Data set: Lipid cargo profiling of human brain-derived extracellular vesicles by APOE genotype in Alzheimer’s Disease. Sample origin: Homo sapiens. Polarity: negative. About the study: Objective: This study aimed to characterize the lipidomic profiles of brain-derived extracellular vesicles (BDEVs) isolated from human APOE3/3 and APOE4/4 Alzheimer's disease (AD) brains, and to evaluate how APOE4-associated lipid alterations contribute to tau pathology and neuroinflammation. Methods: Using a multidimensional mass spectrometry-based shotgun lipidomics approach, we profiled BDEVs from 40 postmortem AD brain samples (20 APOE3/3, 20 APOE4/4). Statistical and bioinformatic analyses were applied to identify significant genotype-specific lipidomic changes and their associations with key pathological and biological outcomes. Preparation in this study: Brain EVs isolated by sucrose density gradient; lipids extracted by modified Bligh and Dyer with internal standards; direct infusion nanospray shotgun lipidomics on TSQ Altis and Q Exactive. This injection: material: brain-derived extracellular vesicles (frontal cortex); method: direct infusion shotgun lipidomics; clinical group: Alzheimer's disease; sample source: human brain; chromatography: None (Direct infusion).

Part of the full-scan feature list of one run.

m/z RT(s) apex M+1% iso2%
781.520 64 4.3e4 - -
601.461 64 4.0e4 - -
872.676 64 3.8e4 - -
872.639 64 3.7e4 - -
918.669 64 3.6e4 - -
844.537 64 3.3e4 - -
894.946 64 3.1e4 - -
846.504 64 3.1e4 - -
727.475 64 2.9e4 - -
763.511 64 2.9e4 - -
788.945 64 2.9e4 - -
875.678 64 2.9e4 - -
971.946 64 2.7e4 - -
870.515 64 2.5e4 - -
828.538 64 2.4e4 - -
859.664 64 2.4e4 - -
959.870 64 2.4e4 - -
785.513 65 2.7e4 - -
703.507 66 3.1e4 - -
954.844 66 2.5e4 - -
860.539 67 3.7e4 - -
682.574 67 3.5e4 - -
834.566 67 2.5e4 - -
571.498 67 2.3e4 - -
756.519 67 2.1e4 - -
723.982 70 9.5e4 - -
809.516 70 8.8e4 - -
859.532 70 8.7e4 - -
886.608 70 8.6e4 44 -
698.974 70 8.6e4 - -
737.997 70 8.1e4 - -
803.564 70 7.6e4 - -
808.528 70 7.5e4 - -
636.352 70 7.3e4 - -
800.503 70 6.9e4 - -
776.438 70 6.8e4 - -
865.656 70 6.7e4 - -
845.611 70 6.6e4 - -
900.528 70 5.9e4 - -
772.551 70 5.9e4 - -
700.485 70 5.3e4 - -
857.541 70 5.2e4 - -
649.401 70 5.1e4 - -
723.498 70 5.0e4 - -
902.606 70 4.9e4 - -
709.506 70 4.8e4 - -
892.534 70 4.8e4 - -
852.664 70 4.8e4 - -
828.504 70 4.8e4 - -
854.520 70 4.7e4 - -
870.555 70 4.7e4 - -
894.946 70 4.4e4 - -
861.663 70 4.3e4 - -
837.584 70 4.3e4 - -
827.521 70 4.3e4 - -
594.341 70 4.2e4 - -
838.525 70 4.2e4 - -
830.553 70 4.1e4 - -
594.379 70 3.7e4 - -
853.579 70 3.7e4 - -
582.284 70 3.7e4 - -
581.435 70 3.7e4 - -
821.535 70 7.6e4 - -
898.509 70 6.4e4 - -
710.472 70 6.2e4 82 -
752.559 70 6.0e4 - -
590.952 70 5.0e4 - -
807.502 70 4.1e4 - -
779.581 70 3.9e4 - -
729.565 70 3.8e4 - -
927.939 70 3.4e4 - -
687.607 70 3.0e4 - -
710.447 70 2.7e4 - -
841.537 71 3.1e4 - -
807.552 71 2.4e4 - -
659.520 73 3.4e4 - -
606.890 73 2.4e4 - -
591.952 74 3.0e4 - -
862.611 74 2.4e4 - -
687.607 75 2.5e4 - -
904.930 75 2.3e4 - -
758.491 75 2.2e4 - -
770.937 76 2.6e4 - -
726.481 76 2.4e4 - -
754.554 76 2.9e4 - -
644.559 76 2.3e4 - -
934.944 77 9.7e4 - -
624.955 77 9.4e4 - -
593.451 77 9.0e4 - -
941.922 77 7.5e4 - -
710.447 77 7.1e4 - -
843.436 77 6.8e4 - -
708.939 77 5.9e4 - -
608.953 77 5.8e4 - -
788.945 77 5.6e4 - -
859.530 77 5.2e4 - -
700.485 77 5.2e4 - -
760.443 77 5.0e4 - -
691.946 77 5.0e4 - -
648.393 77 5.0e4 - -
872.676 77 4.9e4 - -
802.960 77 4.6e4 - -
694.475 77 4.2e4 - -
856.499 77 4.0e4 - -
710.974 77 3.8e4 - -
870.930 77 3.8e4 - -
684.946 78 5.1e4 - -
724.948 78 3.8e4 - -
846.661 80 6.4e4 - -
586.961 80 4.6e4 - -
827.494 80 4.3e4 - -
956.924 80 3.6e4 - -
855.506 81 4.4e4 - -
959.870 81 4.3e4 - -
774.965 81 3.7e4 - -
874.609 81 4.2e4 - -
729.564 81 4.1e4 - -
709.506 81 3.7e4 - -
649.402 81 3.5e4 - -
577.456 81 2.9e4 - -
769.503 82 6.0e4 - -
862.636 82 3.7e4 - -
601.461 82 3.1e4 - -
558.333 82 8.8e4 - -
781.537 82 6.0e4 - -
806.548 82 5.7e4 - -
668.576 82 4.7e4 - -
631.509 82 4.6e4 - -
770.938 82 4.6e4 - -
990.927 82 4.4e4 - -
919.639 83 9.6e4 - -
708.438 83 9.5e4 - -
743.488 83 9.4e4 - -
619.416 83 9.3e4 - -
780.517 83 9.3e4 - -
593.451 83 9.2e4 - -
856.537 83 9.2e4 - -
823.532 83 9.1e4 - -
845.631 83 9.0e4 - -
610.452 83 8.6e4 - -
818.531 83 8.4e4 - -
876.626 83 8.3e4 - -
882.514 83 8.1e4 - -
808.528 83 8.1e4 - -
832.551 83 8.0e4 - -
850.647 83 8.0e4 - -
812.510 83 7.9e4 - -
752.501 83 7.9e4 44 -
848.638 83 7.8e4 - -
899.530 83 7.8e4 - -
898.509 83 7.7e4 - -
778.540 83 7.6e4 - -
744.519 83 7.5e4 - -
864.651 83 7.5e4 - -
859.935 83 7.4e4 - -
888.670 83 7.4e4 - -
785.554 83 7.1e4 - -
870.624 83 7.1e4 - -
795.520 83 7.0e4 - -
670.592 83 6.9e4 - -
844.536 83 6.9e4 - -
659.539 83 6.8e4 - -
756.518 83 6.4e4 - -
582.284 83 6.3e4 - -
676.444 83 6.2e4 - -
752.559 83 6.2e4 - -
790.940 83 6.1e4 - -
880.498 83 6.1e4 - -
736.989 83 6.0e4 - -
779.581 83 5.8e4 - -
915.526 83 5.7e4 - -
754.538 83 5.6e4 - -
574.958 83 5.6e4 - -
881.521 83 5.5e4 - -
879.608 83 5.5e4 - -
660.554 83 5.3e4 - -
726.442 83 5.3e4 - -
854.522 83 5.1e4 - -
823.565 83 5.0e4 - -
827.562 83 4.9e4 - -
787.856 83 4.7e4 - -
744.955 83 4.7e4 - -
892.534 83 4.5e4 - -
835.647 83 4.5e4 - -
596.357 83 4.4e4 - -
830.552 83 4.3e4 - -
691.946 83 4.2e4 - -
710.471 83 6.2e4 100 -
902.936 83 3.6e4 - -
723.498 86 5.8e4 - -
817.505 86 4.7e4 - -
862.610 86 3.7e4 - -
684.946 86 3.3e4 - -
700.941 86 2.9e4 - -
780.952 86 4.0e4 - -
788.977 86 3.2e4 - -
696.608 87 3.7e4 - -
700.485 87 3.1e4 - -
762.507 88 5.8e4 - -
851.659 88 5.5e4 - -
745.523 88 3.5e4 - -
592.363 88 3.3e4 - -
841.536 88 3.1e4 - -
859.534 88 7.9e4 - -
728.562 88 7.7e4 50 -
745.559 88 7.3e4 - -
848.637 88 7.3e4 - -
855.506 88 5.0e4 - -
709.441 88 4.6e4 - -
850.560 88 4.2e4 - -
682.574 88 3.9e4 - -
709.507 88 3.5e4 - -
942.870 88 3.2e4 - -
800.504 89 5.7e4 - -
556.318 89 4.9e4 - -
940.831 89 4.3e4 - -
887.611 89 4.2e4 - -
655.564 89 4.0e4 - -
772.536 89 3.9e4 - -
830.553 89 3.5e4 - -
854.522 89 3.2e4 - -
714.510 91 3.8e4 - -
877.674 91 3.7e4 - -
596.358 91 3.7e4 - -
888.938 91 3.5e4 - -
991.919 91 6.0e4 - -
876.878 91 3.9e4 - -
601.953 91 3.3e4 - -
827.522 91 2.9e4 - -
726.481 92 4.0e4 - -
582.284 92 3.8e4 - -
594.964 92 3.3e4 - -
574.957 93 4.0e4 - -
861.663 93 3.6e4 - -
670.960 93 3.5e4 - -
921.931 93 3.4e4 - -
892.534 93 3.2e4 - -
551.956 94 3.2e4 - -
708.938 95 4.9e4 - -
682.508 95 4.8e4 - -
835.647 95 3.7e4 - -
862.637 95 3.6e4 - -
976.425 95 3.6e4 - -
670.944 95 3.5e4 - -
659.521 95 3.4e4 - -
886.510 95 3.2e4 - -
770.938 95 4.6e4 - -
800.934 95 4.0e4 - -
727.475 95 3.0e4 - -
790.538 96 4.3e4 - -
844.541 96 4.3e4 - -
668.576 96 4.1e4 - -
668.964 96 3.3e4 - -
852.664 96 3.0e4 - -
926.429 97 5.2e4 - -
954.844 97 4.2e4 - -
618.967 97 3.3e4 - -
909.874 97 3.3e4 - -
774.965 97 2.9e4 - -
803.564 97 9.6e4 - -
784.510 97 8.3e4 - -
636.352 97 8.3e4 - -
736.989 97 7.3e4 - -
700.502 97 7.3e4 - -
676.444 97 7.2e4 - -
619.918 97 7.1e4 - -
856.931 97 7.0e4 - -
737.997 97 6.9e4 - -
709.441 97 6.5e4 - -
898.511 97 6.3e4 - -
891.926 97 6.3e4 - -
757.503 97 5.5e4 - -
779.521 97 5.4e4 - -
817.505 97 4.8e4 - -
971.946 97 4.5e4 - -
772.551 97 4.5e4 - -
900.527 97 4.4e4 - -
710.973 97 4.3e4 - -
595.916 97 4.3e4 - -
943.804 97 4.1e4 - -
850.560 97 4.0e4 - -
894.946 97 3.9e4 - -
575.957 97 3.7e4 - -
937.943 97 3.6e4 - -
640.949 97 3.5e4 - -
560.591 97 3.4e4 - -
592.363 97 3.4e4 - -
630.961 97 3.4e4 - -
736.488 98 3.1e4 - -
871.535 98 2.4e4 - -
888.566 100 5.2e4 - -
742.959 102 2.5e4 - -
834.951 102 2.2e4 - -
781.521 103 2.3e4 - -
736.989 103 3.1e4 - -
652.953 104 3.0e4 - -
846.661 104 4.0e4 - -
723.498 104 2.9e4 - -
674.486 104 2.6e4 - -
606.890 104 2.6e4 - -
900.529 104 2.1e4 - -
827.493 105 2.9e4 - -
626.447 105 2.9e4 - -
700.485 105 2.6e4 - -
887.612 105 2.9e4 - -
850.559 105 2.3e4 - -
866.521 105 2.2e4 - -
601.953 106 2.7e4 - -
769.572 108 6.5e4 - -
858.660 108 5.3e4 - -
909.874 108 4.4e4 - -
752.559 108 4.4e4 - -
694.476 108 4.2e4 - -
904.930 108 3.7e4 - -
582.284 108 3.4e4 - -
850.524 108 3.3e4 - -
902.936 108 3.1e4 - -
830.554 108 3.0e4 - -
790.538 108 7.4e4 - -
658.572 108 5.6e4 - -
762.506 108 5.5e4 - -
780.952 108 5.2e4 - -
865.656 108 4.9e4 - -
934.540 108 4.9e4 - -
821.536 108 4.8e4 - -
859.534 108 4.7e4 - -
599.321 108 4.5e4 - -
661.548 108 4.3e4 - -
817.936 108 4.2e4 - -
736.952 108 4.2e4 - -
668.576 108 4.0e4 - -
660.555 108 4.0e4 - -
627.532 108 4.0e4 - -
867.596 108 3.8e4 112 -
872.676 108 3.5e4 - -
696.607 108 3.4e4 - -
644.960 108 3.4e4 - -
659.520 108 3.3e4 - -
774.965 108 3.3e4 - -
655.564 108 3.3e4 - -
817.505 108 3.2e4 - -
927.938 108 3.2e4 - -
757.503 108 3.1e4 - -
921.930 108 3.1e4 - -
627.560 108 3.0e4 - -
823.565 108 3.0e4 - -
894.946 109 3.9e4 - -
834.951 111 2.2e4 - -
846.661 112 4.1e4 - -
626.447 112 4.0e4 - -
781.538 112 4.0e4 - -
631.544 112 3.9e4 - -
914.585 112 3.5e4 - -
887.612 112 3.3e4 - -
630.961 112 3.1e4 - -
652.952 112 2.7e4 - -
686.954 113 3.6e4 - -
806.548 113 3.8e4 - -
709.441 113 3.8e4 - -
736.989 113 3.4e4 - -
659.521 113 2.7e4 - -
888.567 114 7.3e4 - -
937.944 114 4.8e4 - -
631.508 114 4.5e4 - -
859.534 114 4.5e4 - -
645.913 114 4.0e4 - -
570.965 114 3.6e4 - -
802.960 114 3.2e4 - -
596.357 114 2.9e4 - -
798.531 114 3.7e4 - -
867.596 114 3.5e4 - -
824.940 114 3.4e4 - -
971.946 114 3.3e4 - -
560.591 116 2.7e4 - -
859.532 117 5.4e4 - -
865.656 117 5.0e4 - -
754.517 117 4.4e4 - -
668.576 117 3.8e4 - -
823.628 117 3.4e4 - -
670.592 117 3.3e4 - -
729.564 117 3.1e4 - -
934.539 117 3.7e4 - -
855.938 118 4.1e4 - -
918.951 118 3.4e4 - -
753.505 118 3.4e4 - -
652.480 118 3.3e4 - -
752.946 119 4.0e4 - -
682.508 119 3.6e4 - -
848.637 119 6.3e4 - -
786.932 119 4.6e4 - -
809.517 120 9.6e4 - -
932.524 120 9.3e4 - -
619.416 120 9.2e4 - -
803.525 120 8.9e4 - -
901.546 120 8.6e4 - -
769.503 120 8.1e4 - -
728.012 120 8.1e4 - -
847.553 120 7.6e4 - -
599.320 120 7.6e4 - -
739.511 120 7.3e4 - -
